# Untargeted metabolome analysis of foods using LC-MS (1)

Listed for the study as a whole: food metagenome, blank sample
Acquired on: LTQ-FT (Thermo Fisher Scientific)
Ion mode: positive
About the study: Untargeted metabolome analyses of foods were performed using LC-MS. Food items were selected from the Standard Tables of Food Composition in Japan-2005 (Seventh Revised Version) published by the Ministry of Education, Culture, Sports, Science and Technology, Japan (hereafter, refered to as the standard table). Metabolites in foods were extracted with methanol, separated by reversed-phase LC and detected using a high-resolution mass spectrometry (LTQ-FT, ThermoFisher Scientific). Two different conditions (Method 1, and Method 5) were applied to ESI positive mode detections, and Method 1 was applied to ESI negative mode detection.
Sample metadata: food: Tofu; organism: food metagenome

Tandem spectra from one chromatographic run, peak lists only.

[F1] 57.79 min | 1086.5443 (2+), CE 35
1990.2972	10
1983.9025	36
1979.9089	100
1975.3226	15
1961.0372	15
1954.1259	31
1953.1292	16
1934.1072	17
1911.2106	11
1851.3556	22

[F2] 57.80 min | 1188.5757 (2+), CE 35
1992.5389	5
1990.6750	100
1989.7034	11
1987.6488	56
1986.8195	9
1974.2228	5
1952.8954	6
1918.2006	5
1894.5948	6
1886.7264	14

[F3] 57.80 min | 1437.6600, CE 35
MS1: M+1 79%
1396.2686	100
1245.4586	38
1041.9495	6

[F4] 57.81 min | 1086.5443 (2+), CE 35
1995.8020	32
1987.8956	58
1969.1097	21
1966.6273	9
1959.5184	100
1945.1686	10
1933.4637	11
1930.1168	20
1927.5153	11
1910.6179	9

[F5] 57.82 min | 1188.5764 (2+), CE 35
1998.3309	67
1989.1306	26
1969.3866	64
1967.1306	78
1960.4592	35
1925.1010	24
1913.0032	100
1910.1185	29
1836.9573	20
1791.1580	23

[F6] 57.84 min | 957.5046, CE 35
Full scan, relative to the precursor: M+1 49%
935.3064	100

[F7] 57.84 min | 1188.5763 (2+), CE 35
1997.2268	72
1988.9376	100
1972.8568	13
1967.4904	7
1955.8832	31
1926.5433	7
1924.0338	9
1919.1212	16
1914.3180	9
1894.8728	17

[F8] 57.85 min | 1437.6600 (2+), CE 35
1984.0442	53
1978.0242	22
1969.7976	17
1967.4000	100
1962.2682	24
1942.1584	80
1940.9387	19
1937.6248	47
1933.5306	46
1919.4969	57

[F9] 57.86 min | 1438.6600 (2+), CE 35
1997.1788	100
1996.3929	29
1985.8162	16
1978.9037	7
1974.9852	14
1972.9415	17
1968.5925	14
1959.7506	85
1926.9335	14
1924.2001	9

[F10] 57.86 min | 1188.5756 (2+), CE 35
1994.6550	16
1987.5656	23
1984.7914	10
1978.5260	19
1971.8099	100
1945.9340	17
1944.4042	19
1933.1705	22
1917.3894	21
1894.7401	37

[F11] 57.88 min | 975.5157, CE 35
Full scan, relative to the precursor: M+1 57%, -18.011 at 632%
915.8196	46
813.4348	51
651.4133	30
643.0624	50
633.3827	41
632.5429	24
615.4890	85
597.3087	100
457.3011	92
439.4457	29

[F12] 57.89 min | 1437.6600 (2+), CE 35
1998.7357	48
1997.3990	32
1991.3007	100
1979.3997	36
1965.1267	51
1959.8868	18
1938.7921	64
1923.9987	91
1915.1105	38
1910.1483	50

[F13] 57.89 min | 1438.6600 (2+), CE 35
1998.3419	45
1993.5457	30
1989.0808	100
1969.7731	26
1962.7350	6
1958.6420	21
1957.3972	19
1929.5548	16
1928.3954	17
1756.1306	7

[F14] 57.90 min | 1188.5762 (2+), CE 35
1985.0382	46
1984.1732	62
1974.2062	41
1972.0970	72
1969.2444	80
1968.0354	60
1945.6082	43
1935.8043	100
1926.3245	94
1858.9186	60

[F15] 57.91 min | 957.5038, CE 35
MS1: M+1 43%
807.5056	46
537.6633	100
468.7700	66

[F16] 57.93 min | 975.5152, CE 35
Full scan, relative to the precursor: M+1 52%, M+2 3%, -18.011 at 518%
954.0564	100
813.8128	20
813.2100	47
753.6071	25
712.4868	63
633.2596	100
615.5935	49
500.2245	32
474.7092	69
456.9796	44

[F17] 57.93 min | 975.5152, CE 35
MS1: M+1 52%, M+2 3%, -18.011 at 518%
964.5981	29
903.3860	53
813.4428	39
731.5042	28
633.0496	29
615.3550	100
597.4586	37
580.6338	27
458.3212	23
457.4446	96

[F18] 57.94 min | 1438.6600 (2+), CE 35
1989.2947	34
1988.0414	100
1983.3558	34
1982.0480	40
1960.6000	31
1956.2307	36
1941.5895	23
1916.4563	23
1887.4670	25
1871.3749	40

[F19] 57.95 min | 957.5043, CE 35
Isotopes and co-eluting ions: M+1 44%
899.3748	12
839.5357	25
812.7057	10
811.2037	95
631.2381	100
619.1902	17
614.3459	12
613.1957	85
455.2963	38
437.6808	22

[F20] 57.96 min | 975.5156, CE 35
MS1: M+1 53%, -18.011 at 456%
880.3615	5
829.7538	36
813.3054	39
700.2849	4
696.5460	4
651.0184	37
633.1667	14
615.1113	100
579.4291	12
439.2848	28

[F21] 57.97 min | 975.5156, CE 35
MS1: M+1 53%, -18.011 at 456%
932.0248	14
923.2601	39
757.7256	24
650.9870	43
616.4418	35
615.5506	100
457.3047	69
439.3995	17
421.4968	13
351.4262	19

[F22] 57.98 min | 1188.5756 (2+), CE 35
1994.6625	46
1991.7870	28
1984.9882	100
1981.5587	81
1973.4130	32
1954.1217	22
1940.2191	20
1933.8148	58
1927.0575	37
1899.8468	17

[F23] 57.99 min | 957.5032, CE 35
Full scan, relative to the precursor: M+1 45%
880.1332	26
868.0355	94
839.6061	21
812.1907	27
745.3868	57
631.3812	41
614.4299	100
465.9422	57
458.0119	15
437.0049	17

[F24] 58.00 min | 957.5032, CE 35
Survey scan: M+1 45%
880.6704	47
839.8225	70
813.6789	41
813.0650	100
649.1077	55
635.6821	88
631.8867	35
630.9002	70
603.4781	69
485.0993	31

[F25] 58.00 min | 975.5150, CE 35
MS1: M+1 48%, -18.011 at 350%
916.5534	26
822.5497	18
814.4133	43
633.9971	30
631.2073	32
616.3821	34
615.5208	100
579.2597	28
439.2910	21
414.1393	15

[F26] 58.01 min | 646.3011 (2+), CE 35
1144.4581	76
1126.5610	33
961.3838	58
875.6504	100
811.3138	33
614.2683	54
507.2239	31
490.6283	45
445.6182	33
330.9118	37

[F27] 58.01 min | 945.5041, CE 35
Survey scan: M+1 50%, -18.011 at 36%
730.6667	23
616.7247	28
615.9887	64
598.0361	65
572.6439	34
458.4631	100
457.3329	77
440.2078	43
439.3759	61
421.3458	43

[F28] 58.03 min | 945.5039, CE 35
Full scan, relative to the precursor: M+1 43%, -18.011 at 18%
615.2691	100
597.4235	23
588.8030	10
579.2841	13
570.9248	9
553.4606	10
535.2498	10
457.3320	45
439.3130	37
421.3282	36

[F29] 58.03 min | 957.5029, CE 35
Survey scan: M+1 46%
940.6216	59
860.0084	22
768.6113	26
731.6106	21
632.8990	87
621.3904	100
614.9849	25
595.4564	20
585.3620	60
457.3847	31

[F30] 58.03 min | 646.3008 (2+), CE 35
1061.3478	100
766.9780	45
747.9161	76
683.0612	54
628.0289	12
515.4865	13
493.4537	25
488.0073	24
419.5566	10
256.4632	18

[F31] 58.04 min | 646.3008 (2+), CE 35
961.2007	47
829.3042	27
630.4515	4
629.3735	100
615.3220	36
597.6682	4
590.5750	3
571.2110	5
524.2723	5
371.2625	3

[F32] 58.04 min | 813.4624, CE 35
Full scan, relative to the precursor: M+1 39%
633.8228	12
616.3825	100
615.3151	51
597.4596	16
587.4325	13
458.4034	75
457.0948	67
440.2568	20
439.3362	39
422.1595	12

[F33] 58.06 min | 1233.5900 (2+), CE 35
1998.6793	45
1996.1090	100
1992.0608	34
1987.6046	58
1975.6322	31
1963.1420	100
1960.2848	37
1934.3761	33
1924.9290	33
1917.5535	27

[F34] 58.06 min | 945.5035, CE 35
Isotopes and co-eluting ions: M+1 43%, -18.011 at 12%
747.5494	11
615.2842	100
597.2874	49
589.0029	10
553.2313	12
457.3017	59
439.4624	68
438.7883	19
423.4781	10
421.4060	53

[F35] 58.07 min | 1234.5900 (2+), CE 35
1997.3917	49
1993.1902	94
1990.1635	100
1984.4144	46
1975.1361	87
1961.1101	27
1957.6674	17
1906.8367	18
1884.8436	15
1843.9143	27

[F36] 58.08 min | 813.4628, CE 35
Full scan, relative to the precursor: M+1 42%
632.9655	22
632.3176	10
615.4080	100
614.7963	11
597.4833	26
474.9474	9
457.3018	69
439.3658	71
421.4402	27
262.9480	9

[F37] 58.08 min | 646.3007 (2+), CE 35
788.3871	23
628.5870	100
615.0016	17
614.3737	46
613.4195	52
585.2833	28
490.2047	25
487.0516	28
438.3044	17
290.4197	37

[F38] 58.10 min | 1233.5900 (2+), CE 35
1993.6686	40
1990.6859	13
1988.6959	19
1987.1693	18
1984.0189	15
1982.7252	16
1959.6564	100
1956.9418	9
1945.2914	19
1920.4696	13

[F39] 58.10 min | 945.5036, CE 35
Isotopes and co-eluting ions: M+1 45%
747.2005	23
615.2388	100
597.2266	67
579.5005	36
571.5345	23
553.5347	26
457.2389	95
439.3315	64
423.1345	21
421.2584	46

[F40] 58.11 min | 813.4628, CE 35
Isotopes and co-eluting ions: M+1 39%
633.0062	39
615.2676	100
597.2056	43
579.6024	13
457.3429	96
440.0867	6
439.2475	74
421.3358	34
403.6808	5
381.2253	6

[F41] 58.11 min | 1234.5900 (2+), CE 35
1999.7761	8
1994.1111	10
1992.2396	6
1982.3395	10
1972.0490	14
1968.5172	5
1967.6556	5
1963.0007	6
1912.4802	100
615.2537	12

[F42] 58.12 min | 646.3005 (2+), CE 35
961.1096	14
829.1754	22
808.2458	4
710.7272	4
629.2776	100
615.3668	26
614.3610	6
585.3687	4
524.1617	19
506.3538	6

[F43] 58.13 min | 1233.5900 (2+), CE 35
1992.5802	41
1989.1686	100
1986.6766	19
1978.5793	47
1963.0652	5
1957.2986	30
1949.2692	5
1941.3239	5
1930.9451	5
1891.3982	6

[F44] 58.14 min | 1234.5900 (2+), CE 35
1993.1667	100
1991.9308	20
1991.1595	33
1984.9778	19
1968.3717	33
1941.2035	14
1928.2502	44
1904.5995	17
615.2726	32
597.4581	14

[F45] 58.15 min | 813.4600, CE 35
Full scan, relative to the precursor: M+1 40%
633.0878	16
615.2968	100
597.4129	36
579.5546	3
578.9488	3
457.3009	68
439.4242	47
421.4337	21
403.3384	4
235.1319	2

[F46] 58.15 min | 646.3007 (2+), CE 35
961.2021	3
925.4135	5
829.1647	6
629.2631	100
615.3630	13
614.2101	2
611.4223	6
597.1846	8
524.0169	3
492.3782	2

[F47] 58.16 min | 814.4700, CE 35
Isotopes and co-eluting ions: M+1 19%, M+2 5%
796.6551	12
633.5859	18
616.3447	100
615.2495	36
598.4589	15
458.2126	26
457.3320	37
440.4244	34
439.4091	20
421.1329	13

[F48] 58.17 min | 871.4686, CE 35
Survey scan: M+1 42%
690.9581	14
673.3024	32
655.3253	56
595.0854	9
515.1107	61
497.3755	100
496.6844	12
479.3932	44
437.1522	25
419.4149	11

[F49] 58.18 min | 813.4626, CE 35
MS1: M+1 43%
652.2590	11
634.2746	17
616.3361	100
615.3845	28
598.1641	34
458.3463	58
457.2427	33
440.2059	45
439.3404	46
421.7321	15

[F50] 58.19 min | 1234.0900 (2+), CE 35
1998.8680	17
1996.1847	65
1995.2069	100
1993.8497	15
1983.7567	40
1973.7355	15
1972.9060	16
1942.7112	19
1939.0021	36
1925.4968	16

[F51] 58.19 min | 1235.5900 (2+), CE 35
1997.3600	24
1989.4010	31
1987.2449	54
1973.8010	27
1967.9740	31
1965.4874	43
1962.9084	39
1944.8811	86
1939.4001	100
1919.0875	23

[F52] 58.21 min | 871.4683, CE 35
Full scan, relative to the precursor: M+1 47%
690.7720	10
673.2153	31
655.2609	29
595.3356	20
515.2923	56
497.2240	100
479.2430	25
455.3969	6
437.3826	19
419.3771	12

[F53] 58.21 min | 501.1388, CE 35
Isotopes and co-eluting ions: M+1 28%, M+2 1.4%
483.2188	2
379.1182	1
271.0764	100
231.1394	1
213.0036	2

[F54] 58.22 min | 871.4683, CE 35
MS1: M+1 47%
692.2014	21
691.3716	22
673.0081	21
656.4039	24
516.2694	39
515.4599	42
498.4049	64
497.2734	100
479.3656	33
438.4460	21

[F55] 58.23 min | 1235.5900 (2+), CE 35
1981.8116	46
1980.3817	32
1973.2831	100
1972.3446	45
1964.0706	24
1960.0895	47
1953.6584	38
1942.9752	81
1942.1609	39
1904.0616	23

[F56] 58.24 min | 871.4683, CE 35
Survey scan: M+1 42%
691.0205	8
673.1799	22
655.2687	45
595.2805	22
515.3763	53
497.3116	100
479.3500	31
439.4032	11
437.4688	18
419.3472	10

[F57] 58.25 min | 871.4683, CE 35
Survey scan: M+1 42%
691.1769	23
673.3682	24
595.3298	21
516.3830	36
515.2531	52
498.4675	38
497.3362	100
480.4019	25
479.2347	29
437.4594	20

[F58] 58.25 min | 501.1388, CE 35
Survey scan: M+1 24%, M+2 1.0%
483.1870	2
379.1664	1
313.2380	2
271.1169	100
230.9560	1
213.0346	1

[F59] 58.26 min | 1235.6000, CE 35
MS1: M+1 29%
964.8203	100
764.5590	40
458.2674	33

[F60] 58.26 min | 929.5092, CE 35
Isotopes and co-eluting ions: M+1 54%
913.9379	25
912.5595	100
911.6454	34
893.4489	59
885.6398	22
778.5136	48
650.5621	62
644.9650	30
534.8414	43
326.3985	60

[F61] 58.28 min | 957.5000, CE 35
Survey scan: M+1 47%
921.4783	23
811.2134	100
655.6156	13
630.7411	21
613.3760	11
595.3474	40
294.7342	8

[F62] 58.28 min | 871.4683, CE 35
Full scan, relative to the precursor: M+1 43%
674.3305	36
656.4544	25
596.5336	27
516.2211	31
515.1143	65
498.2737	100
497.3869	95
480.3514	38
479.4907	31
420.4998	27

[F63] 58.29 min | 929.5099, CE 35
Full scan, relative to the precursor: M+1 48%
911.8073	95
651.3321	40
632.4617	57
624.9279	100
621.4272	72
563.3929	41
555.0207	87
532.0406	62
470.5243	42
423.2641	59

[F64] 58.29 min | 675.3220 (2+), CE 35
886.4519	18
657.0842	100
643.1708	66
631.3954	21
513.5101	54
512.4332	73
373.3456	26
315.0104	22
297.2671	48
200.5994	23

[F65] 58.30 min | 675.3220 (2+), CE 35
657.1902	100
647.9824	16
642.8551	30
639.4586	17
631.3093	20
629.9081	18
626.2292	54
625.5724	19
399.9749	35
315.2202	29

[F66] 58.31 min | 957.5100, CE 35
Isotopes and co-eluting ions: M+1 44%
939.8987	39
939.0664	79
913.7232	34
898.4734	70
883.7471	63
612.9634	83
611.5457	50
529.3808	100
475.3037	49
436.9532	62

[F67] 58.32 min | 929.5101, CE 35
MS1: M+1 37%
912.1382	41
778.8293	18
723.3326	14
650.5061	79
645.4517	30
633.6262	100
599.4415	21
581.4883	92

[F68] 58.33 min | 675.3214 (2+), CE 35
1102.2994	49
1018.0843	57
945.6147	84
867.3992	47
657.1896	43
643.1725	100
637.7617	60
499.5028	45
381.2629	48
319.7101	46

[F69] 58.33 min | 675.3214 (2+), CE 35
811.8264	62
658.3616	40
657.4269	42
652.6425	35
643.2718	67
623.2735	29
616.8815	23
590.5510	31
361.3073	100
315.0906	91

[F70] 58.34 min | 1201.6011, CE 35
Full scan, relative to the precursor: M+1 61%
787.7328	100
673.9347	38

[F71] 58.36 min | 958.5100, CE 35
921.6557	29
915.1384	100
840.6539	8
796.7770	56
697.5117	12
607.8980	18

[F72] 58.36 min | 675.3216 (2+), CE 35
1118.5153	49
970.0722	63
735.6450	63
711.9225	45
657.2117	88
643.1164	100
447.0085	100
360.9859	76
196.9490	54

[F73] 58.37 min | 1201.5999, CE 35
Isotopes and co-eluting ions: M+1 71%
1176.2810	47
1080.2715	13
913.5264	13
776.3837	39
714.7809	100
589.7306	13

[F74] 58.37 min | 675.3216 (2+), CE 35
910.3191	76
886.4695	60
657.6857	79
657.0562	96
642.8810	100
629.0784	61
585.2126	95
583.2372	69
483.3315	60
315.1255	87

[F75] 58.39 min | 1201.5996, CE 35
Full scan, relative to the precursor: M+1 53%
1002.9091	46
988.9260	100
873.3635	15
835.3472	15
755.4781	9

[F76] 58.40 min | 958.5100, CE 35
919.9387	32
902.5410	34
826.5410	100
541.5901	47
333.1986	92

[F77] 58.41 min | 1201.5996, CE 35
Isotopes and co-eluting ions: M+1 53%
1146.7955	20
1126.6953	100
1105.5319	19
1093.3352	34
1033.6997	33
1030.1489	23
979.4880	26
880.6801	49
848.9813	86
778.0194	46

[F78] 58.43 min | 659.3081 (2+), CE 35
1068.8708	25
1009.1704	56
833.1687	51
737.9004	32
641.7861	28
640.8741	32
586.2946	100
495.9777	41
464.3347	32
462.2932	39

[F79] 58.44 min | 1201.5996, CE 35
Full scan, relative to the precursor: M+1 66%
1016.2762	86
896.3213	54
358.0012	100

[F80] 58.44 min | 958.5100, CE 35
756.6584	45
575.0489	100
432.8120	24

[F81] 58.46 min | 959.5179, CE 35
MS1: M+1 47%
907.0530	38
813.2998	39
812.1788	100
742.1495	19
632.0925	27
596.4910	30
583.6037	52
457.2409	22
439.4260	44
421.6678	28

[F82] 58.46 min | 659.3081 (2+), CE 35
1008.6942	54
924.9120	46
833.0865	96
641.4186	66
632.5743	41
586.1080	100
497.3031	52
496.1344	72
408.0891	57
399.3221	53

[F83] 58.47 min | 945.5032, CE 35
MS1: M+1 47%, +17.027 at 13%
790.6163	28
615.3075	100
597.4056	33
589.4573	15
579.3368	23
457.3517	37
439.1934	25
423.3904	14
421.3262	43
411.2941	11

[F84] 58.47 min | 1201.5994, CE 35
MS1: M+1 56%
1178.8955	33
1109.9523	16
1098.2570	100
1090.7668	26
1081.7366	24
1065.3491	57
1059.8068	28
1048.0010	82
743.3548	17
586.3766	16

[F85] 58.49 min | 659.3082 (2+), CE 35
1009.8412	78
990.9668	41
979.4279	43
923.4985	48
863.0934	73
833.0833	61
789.1976	32
586.0212	91
514.9376	39
496.3973	100

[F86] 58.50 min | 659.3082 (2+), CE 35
1009.1545	33
923.2381	15
833.1090	32
586.0781	100
504.8860	8
495.8927	35
472.1326	7
462.1575	8
408.1197	13
399.1052	7

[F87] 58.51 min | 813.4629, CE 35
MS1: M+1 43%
633.2482	17
615.2726	100
597.1765	62
595.0101	7
579.2192	26
457.2599	81
439.2166	80
421.3088	90
381.3833	11
363.4160	10

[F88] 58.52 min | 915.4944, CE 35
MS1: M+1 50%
899.3784	100
883.7449	25
879.9354	33
878.2418	48
856.2044	31
843.4045	55
751.1849	12
353.7223	8
334.9094	17
330.7193	24

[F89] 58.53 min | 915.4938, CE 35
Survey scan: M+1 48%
875.7980	45
861.5283	80
856.9919	68
855.2146	58
721.0789	49
655.6384	90
650.4554	48
607.5427	100
419.1454	58
360.2549	83

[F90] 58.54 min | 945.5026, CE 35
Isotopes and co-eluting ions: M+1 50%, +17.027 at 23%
795.2925	9
746.9363	10
615.3393	100
597.2441	16
579.4814	13
457.4365	15
456.7507	12
439.5231	54
421.3407	28
339.0245	8

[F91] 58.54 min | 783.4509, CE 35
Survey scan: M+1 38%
772.1553	100
748.4620	48
713.0283	52
665.4030	15
629.4521	21
476.3657	10
457.1608	11
421.3016	12
414.3751	17
335.3076	37

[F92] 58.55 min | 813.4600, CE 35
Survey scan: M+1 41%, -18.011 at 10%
795.2946	13
747.0001	9
633.2283	25
615.4667	100
597.3243	72
457.7589	15
457.1565	63
439.3242	80
421.5005	61
403.3251	6

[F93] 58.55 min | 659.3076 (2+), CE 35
1009.0633	14
923.3486	8
833.3323	16
641.2095	5
586.8277	6
586.1152	100
495.9428	40
416.9502	10
408.1384	10
399.1719	11

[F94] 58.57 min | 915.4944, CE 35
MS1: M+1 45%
865.1058	8
795.7408	100
608.2419	87
441.3419	22

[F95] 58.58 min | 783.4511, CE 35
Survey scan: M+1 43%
766.5751	12
765.1299	15
649.5891	29
647.6414	55
642.2643	19
633.2949	100
621.4053	50
573.2067	18
517.0363	50
295.3062	39

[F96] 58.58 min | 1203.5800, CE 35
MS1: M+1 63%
1191.0365	23
1147.9786	100
1055.2317	43
1032.0011	31
882.0682	30
791.1189	52

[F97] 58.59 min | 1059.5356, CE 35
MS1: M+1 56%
1013.1560	21
986.4517	100
601.2612	25
299.0956	14

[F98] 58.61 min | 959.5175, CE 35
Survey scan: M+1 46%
951.3493	24
913.5609	100
900.6433	11
861.2447	11
824.3750	12
439.4263	8
409.6922	7
366.2801	9

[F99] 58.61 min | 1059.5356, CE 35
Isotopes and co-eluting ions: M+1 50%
1010.3706	100
970.9712	15
661.9050	18
322.3918	27

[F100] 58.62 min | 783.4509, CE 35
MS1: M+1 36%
767.9456	59
765.3200	100
730.2156	28
724.4413	31
633.4130	56
581.4244	68
456.8636	36
421.2059	37
285.1354	61
246.9649	37
